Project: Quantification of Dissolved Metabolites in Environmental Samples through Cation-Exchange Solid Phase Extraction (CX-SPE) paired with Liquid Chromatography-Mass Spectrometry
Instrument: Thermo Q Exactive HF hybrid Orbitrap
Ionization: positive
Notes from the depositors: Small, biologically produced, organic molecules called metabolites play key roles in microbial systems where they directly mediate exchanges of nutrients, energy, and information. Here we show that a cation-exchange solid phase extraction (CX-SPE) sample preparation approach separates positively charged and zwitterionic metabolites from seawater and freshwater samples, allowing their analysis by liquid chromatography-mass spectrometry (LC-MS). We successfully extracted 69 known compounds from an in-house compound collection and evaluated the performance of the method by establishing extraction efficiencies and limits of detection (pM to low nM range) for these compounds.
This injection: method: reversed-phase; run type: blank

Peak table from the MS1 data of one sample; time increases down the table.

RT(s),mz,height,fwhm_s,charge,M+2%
313,471.355,3.0e5,2,1,-
313,227.175,1.4e5,2,2,-
313,236.181,1.4e5,2,2,-
313,344.243,6.7e4,3,-,-
314,231.048,1.1e5,3,-,-
314,161.565,1.2e5,3,-,-
314,324.123,9.7e4,3,1,-
314,345.189,6.3e4,7,-,-
315,169.977,1.6e5,264,-,-
315,222.076,1.1e5,3,-,-
315,198.058,1.6e5,4,-,-
315,252.091,8.4e4,7,-,-
315,167.576,7.1e4,6,-,-
316,179.107,4.3e5,3,1,-
317,211.079,3.3e5,3,1,-
317,350.082,3.2e5,2,1,-
317,192.066,1.6e5,3,-,-
317,147.062,9.2e4,6,-,-
317,245.067,8.2e4,3,2,-
317,183.989,7.2e4,9,-,-
317,160.030,1.1e5,88,-,-
317,188.564,4.4e5,13,-,-
317,184.133,1.7e5,3,-,-
317,175.075,7.4e4,4,-,-
317,288.123,6.1e4,4,-,-
318,240.196,2.7e5,5,1,-
318,288.196,1.3e5,4,1,-
318,202.144,1.2e5,3,-,-
318,238.180,1.2e5,4,-,-
319,316.155,7.9e4,64,-,-
319,150.085,3.0e5,4,-,-
320,256.154,1.9e5,3,1,-
320,105.034,1.8e5,3,-,-
320,211.097,4.1e5,3,1,12
320,194.975,1.2e5,267,-,-
320,198.004,7.6e4,3,-,-
320,224.554,7.6e4,2,-,-
321,350.082,2.9e5,3,1,-
321,245.067,1.3e5,3,2,-
321,165.091,8.5e4,5,-,-
